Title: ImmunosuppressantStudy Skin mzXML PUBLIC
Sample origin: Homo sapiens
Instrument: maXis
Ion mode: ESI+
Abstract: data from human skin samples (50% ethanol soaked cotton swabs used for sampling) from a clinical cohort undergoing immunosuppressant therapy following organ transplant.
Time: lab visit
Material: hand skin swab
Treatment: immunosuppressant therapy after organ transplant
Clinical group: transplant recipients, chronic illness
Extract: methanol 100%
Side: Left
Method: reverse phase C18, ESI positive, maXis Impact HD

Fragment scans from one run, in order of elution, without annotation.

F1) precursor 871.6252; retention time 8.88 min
质荷比 | 相对强度
:--- | :---
117.0925 | 999
175.1348 | 742
447.2943 | 590
233.1745 | 576
871.6299 | 569
737.5064 | 454
621.4194 | 437
622.4209 | 416
563.3726 | 399
853.5911 | 389
157.1221 | 333
505.3349 | 326
869.6049 | 309
331.2088 | 302
389.2508 | 295
679.4589 | 295
868.6317 | 278
313.1962 | 270

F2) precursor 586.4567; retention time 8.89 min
质荷比 | 相对强度
:--- | :---
411.3624 | 999
301.1404 | 429
412.3657 | 328
397.3471 | 326
303.1562 | 258
583.4537 | 220
302.1413 | 178
398.3503 | 169
505.3332 | 146
563.3749 | 118
157.1018 | 108
584.4525 | 106
389.2511 | 104
293.2117 | 102
317.1692 | 102
319.1912 | 102
175.1341 | 93
198.1381 | 91

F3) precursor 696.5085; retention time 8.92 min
质荷比 | 相对强度
:--- | :---
173.1557 | 999
309.2769 | 729
693.4874 | 433
693.5193 | 423
125.0979 | 418
311.2961 | 365
359.2200 | 360
214.1554 | 349
115.1138 | 338
231.1930 | 338
259.1617 | 333
377.2367 | 322
133.1035 | 301
153.0910 | 301
427.3029 | 291
115.0752 | 280
310.2760 | 280
417.2253 | 275

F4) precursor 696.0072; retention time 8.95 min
质荷比 | 相对强度
:--- | :---
173.1541 | 999
117.0920 | 757
115.1129 | 676
429.2797 | 479
309.2771 | 464
693.5146 | 255
233.1722 | 227
291.2165 | 222
231.1949 | 220
371.2385 | 217
311.2930 | 212
487.3227 | 194
185.1360 | 182
311.2181 | 182
377.2318 | 172
679.4572 | 169
359.2272 | 159
693.4763 | 159

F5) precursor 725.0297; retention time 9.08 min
质荷比 | 相对强度
:--- | :---
173.1565 | 999
115.1143 | 512
175.1362 | 502
117.0908 | 422
87.0452 | 377
233.1770 | 356
723.4802 | 331
115.0759 | 306
417.2249 | 301
174.1562 | 276
255.1575 | 276
503.3704 | 261
721.5350 | 246
445.2503 | 236
139.0747 | 226
369.1785 | 221
371.1824 | 216
469.2909 | 216

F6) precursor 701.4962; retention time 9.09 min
质荷比 | 相对强度
:--- | :---
701.4940 | 999
417.2249 | 448
699.4880 | 358
418.2272 | 234
415.2066 | 120
698.9710 | 120
698.4702 | 94
359.2214 | 93
419.2354 | 89
401.2360 | 87
311.2936 | 82
291.1615 | 79
420.2372 | 75
233.0787 | 68
163.0775 | 65
631.4941 | 62
201.1658 | 61
415.2744 | 61

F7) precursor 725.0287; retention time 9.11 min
质荷比 | 相对强度
:--- | :---
173.1551 | 999
371.2404 | 304
231.1951 | 291
117.0931 | 276
115.1132 | 267
427.2988 | 248
311.2169 | 225
234.1774 | 185
369.2602 | 175
232.1971 | 173
118.0961 | 166
233.1725 | 162
429.2794 | 158
249.2076 | 147
175.1332 | 140
501.3539 | 132
255.1563 | 121
191.1638 | 117

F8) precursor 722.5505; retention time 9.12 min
质荷比 | 相对强度
:--- | :---
173.1547 | 999
117.0929 | 378
175.1335 | 349
233.1718 | 331
231.1963 | 291
720.5115 | 246
719.5034 | 215
115.1137 | 210
174.1555 | 167
429.2829 | 162
720.5378 | 155
371.2424 | 145
543.3823 | 139
163.0750 | 115
157.1212 | 110
209.1174 | 110
485.3440 | 110
249.2052 | 107

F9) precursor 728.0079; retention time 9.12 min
质荷比 | 相对强度
:--- | :---
728.0079 | 999
173.1554 | 125
725.6218 | 103
231.1968 | 67
371.2370 | 50
429.2804 | 49
431.2882 | 38
115.1138 | 34
387.2693 | 33
189.1140 | 31
181.1208 | 27
267.1680 | 27
309.2831 | 27
445.3116 | 27
117.0921 | 23
234.1228 | 23
311.2174 | 23
725.4918 | 23

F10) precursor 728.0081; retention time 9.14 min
质荷比 | 相对强度
:--- | :---
728.0073 | 999
173.1539 | 277
725.6252 | 94
115.1135 | 66
369.2646 | 64
231.1954 | 59
445.3166 | 50
473.2927 | 39
371.2395 | 38
387.2707 | 35
429.2871 | 35
311.2166 | 35
174.1554 | 34
485.3434 | 32
419.2392 | 30
487.3210 | 29
417.2252 | 29
445.2523 | 26

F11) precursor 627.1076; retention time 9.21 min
质荷比 | 相对强度
:--- | :---
297.2809 | 999
117.0925 | 965
283.2668 | 697
175.1340 | 668
389.2525 | 651
269.2484 | 582
447.2913 | 565
621.4178 | 514
505.3299 | 497
311.2924 | 474
390.2501 | 457
563.3787 | 445
211.0954 | 440
345.2101 | 422
506.3387 | 422
343.1932 | 417
270.2520 | 405
372.2487 | 400

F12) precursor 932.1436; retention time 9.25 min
质荷比 | 相对强度
:--- | :---
932.1437 | 999
929.6649 | 482
853.5918 | 324
505.3360 | 273
621.4167 | 273
115.0791 | 205
928.6646 | 168
389.2538 | 152
738.5073 | 152
233.1777 | 145
563.3781 | 141
487.3232 | 126
429.2888 | 124
175.1330 | 120
795.5604 | 113
447.2964 | 111
645.4057 | 111
679.4513 | 111

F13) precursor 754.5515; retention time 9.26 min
质荷比 | 相对强度
:--- | :---
173.1551 | 999
227.1999 | 549
115.1120 | 480
233.1750 | 378
117.0909 | 345
231.1963 | 345
751.5979 | 246
387.2701 | 219
371.2413 | 194
175.1344 | 186
601.4320 | 181
737.4975 | 171
214.1557 | 169
429.2813 | 169
503.3619 | 169
621.4196 | 164
659.4660 | 152
228.2053 | 147

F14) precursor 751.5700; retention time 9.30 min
质荷比 | 相对强度
:--- | :---
173.1538 | 999
231.1972 | 386
233.1742 | 340
115.1129 | 315
175.1330 | 287
117.0928 | 274
371.2423 | 247
227.1981 | 243
232.1994 | 213
234.1782 | 166
159.1386 | 158
749.5475 | 149
369.2639 | 140
429.2801 | 121
427.2946 | 114
243.1729 | 112
118.0989 | 107
174.1570 | 105

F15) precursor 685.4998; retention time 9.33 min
质荷比 | 相对强度
:--- | :---
401.2294 | 999
685.4987 | 350
402.2339 | 201
683.4882 | 111
683.6053 | 106
682.6001 | 98
431.2812 | 68
347.2206 | 60
227.1281 | 44
403.2409 | 41
283.2647 | 40
683.4201 | 40
429.2660 | 34
111.0808 | 33
359.0262 | 33
231.2094 | 32
386.2995 | 32
196.8643 | 30

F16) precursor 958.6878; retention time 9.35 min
质荷比 | 相对强度
:--- | :---
175.1350 | 999
233.1745 | 820
563.3778 | 741
115.0765 | 675
117.0908 | 622
795.5416 | 549
291.2189 | 522
449.2480 | 509
679.4666 | 509
853.5878 | 509
956.6893 | 496
389.2498 | 476
621.4121 | 463
955.6367 | 430
407.3118 | 397
133.0891 | 377
331.2108 | 370
737.4857 | 364

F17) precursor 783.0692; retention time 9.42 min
质荷比 | 相对强度
:--- | :---
173.1559 | 999
501.2793 | 376
781.5282 | 296
117.0925 | 282
231.1928 | 246
461.2874 | 191
234.1799 | 188
167.1059 | 180
427.2974 | 169
531.3296 | 160
115.1138 | 158
233.1757 | 155
429.2861 | 149
87.0463 | 147
351.2157 | 144
174.1554 | 138
439.2294 | 138
780.5674 | 133

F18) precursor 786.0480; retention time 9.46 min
质荷比 | 相对强度
:--- | :---
786.0477 | 999
173.1542 | 183
501.2783 | 106
233.1768 | 80
231.1957 | 74
174.1586 | 69
503.2956 | 67
371.2438 | 58
601.4277 | 51
387.2689 | 50
427.3108 | 49
313.2000 | 48
249.2072 | 47
369.2509 | 47
370.2536 | 44
463.2373 | 43
783.7485 | 39
783.5660 | 37

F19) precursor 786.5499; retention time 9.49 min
质荷比 | 相对强度
:--- | :---
786.5539 | 999
173.1524 | 378
115.1122 | 207
387.2680 | 153
783.5496 | 125
430.2884 | 92
501.2841 | 91
784.5259 | 89
174.1570 | 87
313.1977 | 80
371.2401 | 80
369.2607 | 77
599.3450 | 74
487.3127 | 72
231.1968 | 65
341.1966 | 64
784.0767 | 64
159.1217 | 58

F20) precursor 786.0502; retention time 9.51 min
质荷比 | 相对强度
:--- | :---
786.0521 | 999
173.1538 | 122
501.2822 | 116
117.0911 | 90
735.5184 | 62
429.2831 | 61
783.5577 | 58
529.3337 | 51
783.8746 | 51
214.1539 | 50
486.3598 | 47
115.1139 | 46
174.1555 | 46
231.1971 | 46
371.2396 | 45
784.1941 | 45
311.2264 | 44
559.3823 | 44

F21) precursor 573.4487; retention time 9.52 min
质荷比 | 相对强度
:--- | :---
233.1161 | 999
263.1631 | 387
573.4492 | 343
291.1937 | 271
227.2048 | 225
234.1187 | 145
251.0842 | 131
261.1541 | 131
329.1519 | 121
302.1346 | 106
251.1274 | 101
264.1678 | 91
124.0800 | 89
127.0770 | 89
280.2338 | 89
571.5155 | 86
195.1308 | 84
311.1488 | 81

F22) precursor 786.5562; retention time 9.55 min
质荷比 | 相对强度
:--- | :---
786.5529 | 999
115.1114 | 186
501.2699 | 153
784.2092 | 130
301.1778 | 127
173.1554 | 125
499.2819 | 122
445.3046 | 120
487.3198 | 120
783.5349 | 120
311.2203 | 117
502.2773 | 117
443.3431 | 110
231.2020 | 107
417.3323 | 107
583.8958 | 102
784.5300 | 102
117.0768 | 97

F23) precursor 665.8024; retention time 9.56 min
质荷比 | 相对强度
:--- | :---
311.2951 | 999
309.2793 | 949
310.2827 | 234
312.2979 | 203
389.2501 | 85
175.1351 | 83
467.3151 | 72
505.3353 | 67
313.3042 | 64
331.2125 | 60
663.5457 | 60
385.2418 | 57
563.3784 | 55
621.4170 | 55
233.1767 | 53
447.2938 | 50
663.5023 | 48
115.0766 | 46

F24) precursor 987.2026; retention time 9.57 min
质荷比 | 相对强度
:--- | :---
175.1335 | 999
233.1749 | 939
737.5019 | 856
309.2271 | 639
984.7269 | 608
117.0920 | 593
563.3734 | 556
389.2521 | 541
795.5529 | 533
987.1987 | 481
87.0456 | 473
679.4662 | 466
176.1389 | 458
603.4051 | 443
99.0802 | 428
291.2195 | 428
147.0499 | 413
349.2654 | 406

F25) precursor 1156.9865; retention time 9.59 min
质荷比 | 相对强度
:--- | :---
133.0860 | 999
207.1061 | 925
119.0536 | 911
251.1296 | 705
163.0779 | 656
177.1123 | 543
89.0614 | 453
147.0483 | 428
159.1022 | 398
189.0941 | 379
299.0658 | 346
167.0565 | 261
117.0939 | 255
233.1174 | 241
205.1268 | 230
149.0497 | 228
295.1565 | 214
87.0458 | 195

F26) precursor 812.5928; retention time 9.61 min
质荷比 | 相对强度
:--- | :---
173.1536 | 999
231.1963 | 611
812.5820 | 399
233.1754 | 326
501.2842 | 321
812.5998 | 300
115.1139 | 295
234.1801 | 274
291.2198 | 269
809.6529 | 264
232.2054 | 254
247.1617 | 248
563.3773 | 243
117.0905 | 238
251.1917 | 238
243.1737 | 233
530.3537 | 233
555.3532 | 228

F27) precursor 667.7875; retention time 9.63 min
质荷比 | 相对强度
:--- | :---
311.2944 | 999
309.2801 | 627
312.2985 | 433
310.2813 | 320
664.6240 | 206
667.7904 | 171
665.6276 | 162
496.3297 | 133
447.2925 | 102
283.2649 | 101
563.3807 | 101
380.2454 | 98
505.3277 | 87
331.2074 | 70
389.2508 | 67
380.7504 | 65
273.1688 | 62
115.0771 | 61

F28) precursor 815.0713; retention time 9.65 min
质荷比 | 相对强度
:--- | :---
815.0703 | 999
173.1540 | 247
115.1140 | 130
117.0922 | 108
231.1967 | 78
429.2847 | 67
427.3016 | 66
311.2182 | 64
87.0456 | 63
307.2495 | 62
811.6033 | 60
812.5813 | 59
249.2017 | 54
289.2357 | 51
297.2769 | 51
175.1374 | 49
293.2322 | 49
659.4785 | 49

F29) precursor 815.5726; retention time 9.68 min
质荷比 | 相对强度
:--- | :---
815.5743 | 999
173.1541 | 479
813.5866 | 239
115.1118 | 128
231.1969 | 124
174.1587 | 121
117.0926 | 119
429.2818 | 105
812.5886 | 100
777.5367 | 86
255.1565 | 85
485.3451 | 79
372.2511 | 74
503.3490 | 73
505.3234 | 73
811.5693 | 73
185.1093 | 69
371.2412 | 69

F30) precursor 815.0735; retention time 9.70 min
质荷比 | 相对强度
:--- | :---
815.0699 | 999
173.1556 | 223
115.1115 | 97
117.0933 | 93
371.2392 | 85
501.2872 | 73
659.4639 | 60
430.2770 | 58
781.5664 | 56
301.2078 | 55
545.3904 | 55
214.1558 | 51
543.4011 | 49
603.4297 | 49
429.2755 | 48
369.2008 | 47
488.3237 | 47
717.5231 | 47

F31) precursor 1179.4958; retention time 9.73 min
质荷比 | 相对强度
:--- | :---
133.0872 | 999
207.1062 | 699
147.0481 | 634
163.0790 | 611
251.1307 | 546
89.0623 | 469
177.1118 | 430
189.0953 | 349
119.0542 | 293
208.1061 | 283
175.0968 | 239
239.0928 | 228
115.0770 | 207
1179.4958 | 188
252.1382 | 186
295.1547 | 184
300.0639 | 179
515.2817 | 151

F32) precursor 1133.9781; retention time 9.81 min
质荷比 | 相对强度
:--- | :---
207.1044 | 999
133.0872 | 880
251.1316 | 880
147.0482 | 851
163.0803 | 790
89.0610 | 629
119.0545 | 547
177.1138 | 436
299.0602 | 428
159.1041 | 426
189.0954 | 423
167.0550 | 370
165.0578 | 362
355.0703 | 357
239.0959 | 338
145.0699 | 285
208.1090 | 285
225.0437 | 278

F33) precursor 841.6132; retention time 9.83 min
质荷比 | 相对强度
:--- | :---
173.1546 | 999
231.1958 | 392
371.2494 | 333
838.6477 | 312
840.0089 | 305
243.1792 | 250
329.1512 | 243
177.1138 | 222
175.1351 | 198
833.5975 | 194
233.1758 | 191
545.3619 | 191
232.2016 | 187
427.3040 | 180
675.4713 | 177
203.1291 | 173
223.0675 | 170
460.0418 | 170

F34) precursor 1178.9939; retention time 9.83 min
质荷比 | 相对强度
:--- | :---
133.0873 | 999
207.1061 | 913
147.0483 | 690
177.1121 | 559
251.1296 | 555
119.0542 | 538
163.0794 | 422
89.0625 | 341
189.0963 | 307
208.1052 | 302
159.0999 | 290
115.0736 | 287
233.1216 | 253
191.0735 | 243
221.1392 | 231
1177.0282 | 211
165.0592 | 201
120.0566 | 199

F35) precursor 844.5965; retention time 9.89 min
质荷比 | 相对强度
:--- | :---
844.5925 | 999
173.1543 | 486
841.9124 | 261
371.2427 | 229
87.0475 | 222
115.1154 | 216
243.1766 | 203
842.6200 | 190
840.6245 | 184
842.2471 | 184
231.1982 | 164
619.4396 | 161
720.4923 | 145
785.6794 | 145
253.0951 | 142
841.7297 | 135
767.4772 | 126
309.2825 | 119

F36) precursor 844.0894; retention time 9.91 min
质荷比 | 相对强度
:--- | :---
844.0922 | 999
429.2812 | 238
173.1534 | 188
841.5738 | 186
115.1140 | 125
231.1940 | 111
117.0907 | 109
842.2333 | 109
487.3301 | 103
841.6096 | 101
174.1618 | 99
369.2608 | 91
603.4179 | 91
841.9183 | 87
157.1243 | 85
736.9730 | 83
836.7416 | 77
335.1849 | 75

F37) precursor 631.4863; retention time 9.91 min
质荷比 | 相对强度
:--- | :---
347.2192 | 999
348.2240 | 268
631.4827 | 173
209.0806 | 162
319.1872 | 100
283.2615 | 99
349.2258 | 94
319.1554 | 79
293.1500 | 70
157.1210 | 66
513.2034 | 59
429.9385 | 56
629.4205 | 53
629.4615 | 53
391.3300 | 52
329.1560 | 50
108.0854 | 49
484.9911 | 49

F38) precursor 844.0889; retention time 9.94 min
质荷比 | 相对强度
:--- | :---
844.0928 | 999
841.5739 | 212
173.1544 | 181
170.0315 | 153
130.1049 | 145
842.2524 | 127
552.6783 | 111
395.2041 | 106
440.3026 | 106
841.9059 | 106
185.1333 | 101
268.9512 | 98
670.4577 | 98
148.0523 | 96
226.9402 | 96
265.1599 | 96
440.0477 | 96
147.0484 | 93
